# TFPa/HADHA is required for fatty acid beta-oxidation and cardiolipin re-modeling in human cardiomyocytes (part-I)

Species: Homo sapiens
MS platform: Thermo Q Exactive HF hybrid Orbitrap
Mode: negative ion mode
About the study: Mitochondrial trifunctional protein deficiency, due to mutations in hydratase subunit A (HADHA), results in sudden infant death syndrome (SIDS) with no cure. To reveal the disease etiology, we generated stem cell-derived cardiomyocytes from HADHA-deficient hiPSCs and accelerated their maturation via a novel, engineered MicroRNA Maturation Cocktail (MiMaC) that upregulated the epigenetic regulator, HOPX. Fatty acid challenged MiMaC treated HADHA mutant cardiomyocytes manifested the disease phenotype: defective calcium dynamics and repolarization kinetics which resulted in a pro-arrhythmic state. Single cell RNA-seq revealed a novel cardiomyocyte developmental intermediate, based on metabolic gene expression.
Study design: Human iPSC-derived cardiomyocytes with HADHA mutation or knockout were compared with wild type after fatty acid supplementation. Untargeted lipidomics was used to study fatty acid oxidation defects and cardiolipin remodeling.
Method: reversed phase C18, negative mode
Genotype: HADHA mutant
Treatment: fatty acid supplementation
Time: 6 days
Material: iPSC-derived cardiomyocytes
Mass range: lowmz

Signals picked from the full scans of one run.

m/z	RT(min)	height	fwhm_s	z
116.9713	8.75	2.8e5	10	-
750.5035	8.75	2.3e5	3	2
116.9333	8.75	1.4e5	17	-
919.6023	8.75	1.2e5	2	-
822.6151	8.75	1.1e5	2	-
243.9531	8.76	3.3e5	11	-
262.9763	8.76	1.7e5	11	-
143.9904	8.76	1.6e5	7	-
102.9556	8.76	1.1e5	8	-
112.9844	8.77	9.0e5	7	-
212.0141	8.78	3.3e5	3	-
215.8961	8.78	1.3e5	8	-
112.9844	8.79	9.4e5	12	-
370.2442	8.79	1.5e5	11	-
129.9746	8.79	1.4e5	10	-
212.1332	8.80	6.9e5	5	-
212.0204	8.80	6.2e5	3	-
211.2284	8.80	1.9e5	6	-
212.9258	8.80	1.9e5	6	-
795.5962	8.81	1.4e5	4	1
619.4621	8.82	1.8e5	9	-
909.6991	8.82	1.6e5	4	1
712.4877	8.82	2.4e5	6	2
290.9688	8.82	1.3e5	7	-
158.9381	8.83	1.9e5	8	-
451.3106	8.83	1.1e5	3	-
493.3593	8.84	2.4e5	8	1
263.9500	8.84	1.6e5	11	-
135.0348	8.84	1.6e5	26	-
473.2827	8.84	1.4e5	9	-
139.0059	8.85	5.9e5	14	-
136.8905	8.85	5.3e5	7	-
819.6407	8.85	3.1e5	7	-
135.8937	8.85	1.7e5	7	-
806.6274	8.85	1.6e5	5	-
273.9788	8.85	1.5e5	8	-
245.0679	8.85	1.5e5	5	-
763.5778	8.85	1.3e5	8	-
329.1913	8.85	1.3e5	6	-
339.2329	8.85	1.3e5	10	-
359.1535	8.85	2.0e5	11	-
383.1747	8.85	1.5e5	8	-
212.0967	8.85	1.4e5	18	-
805.6253	8.87	2.5e5	8	-
777.5935	8.87	2.0e5	8	-
891.6800	8.87	1.2e5	6	-
345.1377	8.88	1.8e5	9	-
255.0726	8.88	1.6e5	5	-
820.6436	8.88	1.6e5	7	-
123.0552	8.88	1.3e5	7	-
369.1590	8.88	1.3e5	8	-
130.0399	8.88	3.4e5	103	-
139.0059	8.90	6.1e5	6	-
208.3504	8.90	1.4e5	5	-
211.2305	8.90	1.4e5	2	-
215.8995	8.90	1.3e5	7	-
212.0205	8.91	6.9e5	8	-
116.9712	8.91	1.6e5	2	-
297.2435	8.91	1.1e5	12	-
212.1311	8.93	7.8e5	13	-
738.5033	8.94	4.8e5	4	2
212.0524	8.97	1.4e5	12	-
363.2574	8.97	1.2e5	6	-
239.0593	8.98	1.7e5	2	-
118.0399	8.99	4.7e5	76	-
119.0239	8.99	2.3e5	34	-
208.3530	8.99	1.4e5	13	-
112.9844	9.00	1.0e6	10	-
156.9899	9.00	1.3e5	6	-
212.0967	9.02	1.4e5	14	-
118.9683	9.02	1.3e5	7	-
212.9253	9.03	2.2e5	3	-
141.0184	9.03	1.1e5	3	-
215.8996	9.04	1.3e5	4	-
116.9273	9.07	1.1e6	3	-
216.9335	9.07	1.3e5	8	-
212.1278	9.09	4.3e5	6	-
469.2660	9.09	1.5e5	4	-
140.9851	9.09	1.1e5	6	-
212.0552	9.10	2.2e5	4	-
358.9950	9.10	1.6e5	13	-
212.9271	9.11	2.6e5	4	-
211.2268	9.11	2.4e5	5	-
133.0396	9.12	1.1e5	4	-
102.9307	9.13	3.3e5	34	-
171.0665	9.13	1.2e5	10	-
212.0150	9.13	5.4e5	2	-
122.0348	9.14	1.8e5	7	-
212.0558	9.15	2.3e5	7	-
119.0239	9.16	2.1e5	24	-
101.9325	9.17	1.1e6	8	1
394.2631	9.17	6.9e5	95	-
139.0060	9.17	5.4e5	14	-
727.0056	9.17	3.9e5	6	2
481.3311	9.17	2.7e5	10	-
370.2441	9.17	2.2e5	20	-
507.3785	9.17	2.1e5	2	-
713.4958	9.17	2.0e5	4	2
493.3611	9.17	1.9e5	2	-
705.5539	9.17	1.8e5	5	-
383.1746	9.17	1.5e5	9	-
297.2437	9.17	1.4e5	11	-
558.3297	9.17	1.3e5	3	-
919.6032	9.17	1.3e5	9	1
795.5964	9.17	1.3e5	5	1
377.2597	9.17	1.2e5	8	-
172.9934	9.17	1.2e5	4	-
212.1289	9.18	6.5e5	4	-
212.0153	9.18	6.0e5	3	-
215.8996	9.19	1.3e5	7	-
201.0249	9.20	4.1e5	258	-
726.5040	9.21	3.3e5	6	-
127.0374	9.21	1.5e5	4	-
473.2825	9.21	1.3e5	6	-
211.2293	9.21	2.0e5	4	-
134.8935	9.22	1.8e5	7	-
146.0237	9.22	1.3e5	5	-
263.9501	9.22	1.2e5	7	-
139.0060	9.23	5.5e5	7	-
160.9786	9.23	1.9e5	7	-
117.9275	9.23	1.9e5	15	-
245.0680	9.23	1.6e5	12	-
122.0348	9.23	1.6e5	7	-
226.0903	9.23	1.6e5	12	-
270.9751	9.23	1.4e5	8	-
129.0546	9.23	1.2e5	3	-
111.0188	9.23	1.2e5	2	-
739.5117	9.23	1.2e5	5	-
142.0192	9.24	4.8e5	131	-
507.3750	9.24	2.3e5	7	-
493.3603	9.24	1.7e5	6	-
619.4624	9.24	1.6e5	8	-
820.6433	9.24	1.5e5	6	-
877.6645	9.24	1.4e5	4	-
345.1376	9.24	1.3e5	6	-
891.6804	9.24	1.3e5	2	1
117.0446	9.24	1.3e5	6	-
212.1001	9.24	1.2e5	7	-
121.0283	9.25	1.7e5	11	-
212.0183	9.26	8.0e5	18	-
255.0727	9.26	1.3e5	8	-
339.2330	9.26	1.3e5	11	-
134.0349	9.26	2.3e5	24	-
862.6848	9.26	1.8e5	2	-
118.0035	9.26	1.6e5	23	-
394.2881	9.27	1.2e5	3	-
101.9325	9.28	1.1e6	11	-
819.6408	9.28	3.1e5	5	-
805.6247	9.28	2.0e5	6	1
239.0594	9.28	2.0e5	3	-
405.3043	9.28	1.9e5	11	-
172.9571	9.28	1.2e5	2	-
129.9746	9.29	1.8e5	6	-
212.1323	9.29	7.8e5	12	-
208.3521	9.30	1.3e5	13	-
212.0552	9.31	2.4e5	3	-
212.9266	9.31	2.2e5	5	-
211.2272	9.31	2.1e5	4	-
212.0195	9.32	7.5e5	2	-
141.0185	9.32	1.5e5	3	-
212.9241	9.32	1.6e5	3	-
211.2301	9.32	1.5e5	3	-
212.0166	9.34	6.9e5	2	-
212.1287	9.34	5.9e5	4	-
212.0556	9.36	2.1e5	6	-
212.0999	9.37	1.5e5	4	-
508.3498	9.38	1.6e5	4	-
215.8982	9.38	1.3e5	24	-
212.0149	9.39	4.8e5	3	-
212.1328	9.39	6.7e5	5	-
112.9844	9.42	1.0e6	3	1
395.2656	9.42	1.7e5	12	-
705.5538	9.42	1.5e5	4	-
140.9852	9.42	1.1e5	7	-
305.0232	9.43	1.3e5	4	-
919.6029	9.43	1.3e5	4	-
215.8960	9.45	1.1e5	7	-
122.0348	9.47	2.1e5	10	-
208.3506	9.47	1.4e5	12	-
212.0553	9.48	2.3e5	6	-
139.0059	9.49	4.8e5	24	-
795.5958	9.49	1.4e5	8	-
172.9572	9.49	1.2e5	3	-
493.3593	9.49	1.1e5	2	-
198.0588	9.50	1.5e5	11	-
212.0475	9.50	1.1e5	3	-
212.0148	9.51	4.9e5	3	-
212.0967	9.51	1.8e5	12	-
212.1321	9.51	7.7e5	4	-
114.9351	9.52	2.9e5	144	-
211.2275	9.52	2.2e5	4	-
212.0186	9.56	7.6e5	17	-
140.9850	9.56	1.2e5	10	-
101.9325	9.57	1.1e6	10	-
358.9951	9.57	1.9e5	6	-
121.9429	9.57	1.9e5	8	-
805.6255	9.57	1.7e5	4	-
820.6438	9.57	1.5e5	7	-
920.6038	9.57	1.2e5	3	-
119.9458	9.58	5.2e5	65	-
273.9789	9.58	1.1e5	6	-
284.9906	9.58	1.5e5	19	-
339.2329	9.58	1.2e5	3	-
891.6811	9.58	1.1e5	3	1
141.0185	9.59	1.4e5	7	-
493.3606	9.59	1.2e5	4	-
395.2657	9.61	1.3e5	17	-
212.0966	9.62	1.4e5	3	-
212.9267	9.63	2.5e5	4	-
211.2273	9.63	2.1e5	3	-
142.0192	9.64	5.1e5	14	-
363.2576	9.64	1.3e5	4	-
212.0522	9.66	1.1e5	4	-
279.2329	9.67	1.5e5	6	-
805.6250	9.67	1.4e5	4	-
558.3291	9.67	1.1e5	7	-
277.0282	9.67	1.1e5	9	-
212.0210	9.71	5.4e5	2	-
128.0342	9.72	1.1e5	5	-
215.8997	9.73	1.4e5	23	-
212.0177	9.74	7.8e5	20	1
101.9325	9.74	9.8e5	2	-
139.0059	9.74	4.2e5	2	-
142.0192	9.76	5.4e5	6	-
119.0239	9.77	1.8e5	4	-
212.0524	9.77	1.3e5	6	-
508.3497	9.78	1.6e5	5	-
101.9325	9.79	1.0e6	3	-
139.0059	9.79	4.3e5	4	-
133.0396	9.79	1.1e5	10	-
208.3534	9.79	1.4e5	32	-
116.9273	9.80	1.1e6	4	-
439.2839	9.80	1.2e5	6	-
156.0557	9.81	1.2e5	3	-
212.9244	9.82	1.7e5	7	-
211.2291	9.82	1.7e5	7	-
141.0186	9.82	1.2e5	4	-
139.0059	9.84	4.3e5	3	-
239.0952	9.84	1.3e5	3	-
116.9273	9.84	1.1e6	3	-
142.0192	9.84	5.3e5	5	-
118.9683	9.84	1.5e5	9	-
877.6648	9.85	1.3e5	3	-
212.0485	9.86	1.2e5	6	-
805.6256	9.87	1.3e5	4	-
892.6842	9.87	1.2e5	3	-
391.2591	9.87	1.1e5	23	-
116.9713	9.87	4.1e5	60	-
141.0522	9.87	2.5e5	64	-
705.5541	9.87	1.4e5	3	-
117.0446	9.87	1.4e5	5	-
394.2882	9.87	1.3e5	5	-
156.0558	9.88	1.4e5	5	-
208.3503	9.89	1.3e5	13	-
493.3597	9.90	2.0e5	8	-
178.0613	9.90	1.3e5	15	-
258.0800	9.90	1.1e5	4	-
212.0151	9.92	5.1e5	4	-
212.9268	9.94	2.0e5	3	-
160.9785	9.94	1.5e5	5	-
122.0348	9.95	1.7e5	27	-
212.9242	9.97	1.3e5	3	-
493.3602	9.98	1.7e5	10	-
116.9712	10.00	3.9e5	3	-
269.2126	10.00	1.4e5	2	-
171.0665	10.00	1.2e5	2	-
212.0487	10.00	1.2e5	4	-
212.1314	10.01	8.1e5	17	-
212.1343	10.03	4.9e5	7	-
140.9852	10.03	1.4e5	3	-
220.0197	10.04	2.6e5	85	-
211.2267	10.04	1.7e5	4	-
119.0239	10.05	2.5e5	39	-
239.0592	10.05	1.2e5	3	-
132.0192	10.06	3.8e5	16	-
146.0237	10.06	1.4e5	8	-
282.2522	10.06	1.3e5	4	-
465.3257	10.06	1.5e5	7	-
215.8961	10.06	1.3e5	8	-
128.0035	10.07	1.9e5	40	-
160.9786	10.08	1.8e5	11	-
212.0163	10.09	7.2e5	9	-
107.0238	10.10	1.8e5	15	-
158.9382	10.13	2.5e5	10	-
469.2659	10.13	1.8e5	13	-
212.1342	10.13	4.3e5	5	-
101.9325	10.14	1.1e6	6	1
116.9197	10.14	3.3e5	79	-
145.0507	10.14	1.3e5	5	-
122.0347	10.16	1.3e5	2	-
131.0350	10.19	1.2e5	4	-
212.0203	10.20	6.7e5	2	-
122.0348	10.22	1.9e5	7	-
212.0158	10.22	6.6e5	2	-
135.0347	10.22	1.6e5	7	-
208.3516	10.22	1.4e5	13	-
121.0283	10.23	2.0e5	68	-
403.3068	10.23	1.2e5	4	-
156.9899	10.24	1.4e5	4	-
116.9713	10.25	4.4e5	40	-
239.0595	10.25	1.4e5	3	-
340.9402	10.25	1.4e5	5	-
877.6638	10.25	1.3e5	2	-
185.0815	10.25	1.3e5	3	-
805.6248	10.25	1.2e5	3	-
1001.8080	10.25	1.1e5	3	-
141.0522	10.26	3.6e5	10	-
239.0953	10.26	1.8e5	10	-
211.2284	10.26	1.6e5	7	-
212.9243	10.27	1.3e5	3	-
140.9850	10.27	1.4e5	9	-
116.9197	10.28	3.0e5	9	-
158.9381	10.28	2.0e5	4	-
345.1374	10.28	1.5e5	14	-
919.7124	10.28	1.3e5	4	-
311.2957	10.29	1.4e5	4	-
134.0461	10.30	1.6e5	6	-
212.0558	10.31	2.6e5	11	-
212.1284	10.32	5.8e5	9	-
122.0348	10.32	1.8e5	14	-
857.7411	10.32	1.6e5	2	1
243.9530	10.32	1.0e6	5	-
139.0060	10.32	5.9e5	27	-
577.4151	10.32	3.1e5	12	-
121.9429	10.32	3.0e5	5	-
619.4623	10.32	2.6e5	17	1
279.2330	10.32	1.7e5	15	-
330.9637	10.32	1.6e5	3	-
365.2674	10.32	1.4e5	4	-
341.1279	10.32	1.3e5	6	-
223.9846	10.32	1.3e5	3	-
198.8967	10.32	1.2e5	2	-
159.9853	10.32	1.2e5	5	-
202.9391	10.32	1.1e5	3	-
212.1342	10.33	5.6e5	4	-
102.9556	10.33	2.6e5	54	-
151.0390	10.33	1.9e5	14	-
204.9401	10.33	1.4e5	5	-
240.1059	10.33	1.2e5	4	-
220.9599	10.34	2.7e5	95	-
705.5537	10.34	1.3e5	3	-
199.1699	10.34	1.1e5	9	-
211.2289	10.35	1.4e5	5	-
819.6408	10.36	3.1e5	29	-
185.9106	10.36	2.5e5	2	-
144.0267	10.36	2.0e5	7	-
157.9698	10.36	1.8e5	6	-
391.3187	10.36	1.7e5	13	-
138.0186	10.36	1.3e5	3	-
465.3263	10.37	2.1e5	7	-
849.6324	10.37	1.5e5	2	-
212.9256	10.38	1.5e5	5	-
212.0967	10.38	1.5e5	7	-
198.0588	10.39	1.9e5	18	-
208.3532	10.39	1.4e5	5	-
215.8966	10.39	1.3e5	5	-
130.0399	10.40	3.2e5	18	-
493.3597	10.40	2.0e5	11	1
212.0521	10.41	1.2e5	7	-
335.0511	10.41	1.1e5	5	-
240.9785	10.42	1.4e5	7	-
226.9627	10.42	1.4e5	5	-
919.7120	10.43	1.3e5	6	-
373.0106	10.43	1.1e5	11	-
481.3311	10.43	1.7e5	4	-
777.5935	10.43	1.5e5	3	-
391.1980	10.43	1.3e5	4	-
212.1001	10.43	1.2e5	4	-
118.0399	10.44	4.2e5	92	-
116.9197	10.44	3.0e5	13	-
820.6435	10.44	1.9e5	12	1
117.9275	10.44	1.7e5	8	-
605.4471	10.44	1.3e5	2	-
139.0059	10.45	5.4e5	4	-
216.9336	10.45	2.0e5	17	-
305.0231	10.45	1.4e5	2	-
212.0201	10.46	7.0e5	3	-
102.9556	10.46	2.3e5	6	-
877.6647	10.46	1.6e5	10	1
156.0558	10.46	1.3e5	2	-
672.4159	10.46	1.3e5	4	-
116.9273	10.46	1.1e6	13	-
934.7299	10.46	1.7e5	6	-
334.9505	10.46	1.3e5	3	-
831.6600	10.46	1.3e5	2	-
273.1348	10.46	1.2e5	4	-
370.2441	10.47	2.0e5	11	-
469.2658	10.47	1.4e5	8	-
212.0153	10.48	6.3e5	6	-
259.1189	10.48	1.4e5	10	-
220.0198	10.49	2.5e5	12	-
140.9849	10.49	1.5e5	5	-
263.9501	10.49	1.2e5	3	-
132.0192	10.49	3.5e5	95	-
109.0395	10.49	3.0e5	38	-
158.9380	10.49	2.1e5	3	-
197.0480	10.49	1.5e5	2	-
146.0237	10.49	1.4e5	4	-
395.2653	10.49	1.2e5	3	-
212.0966	10.51	1.4e5	10	-
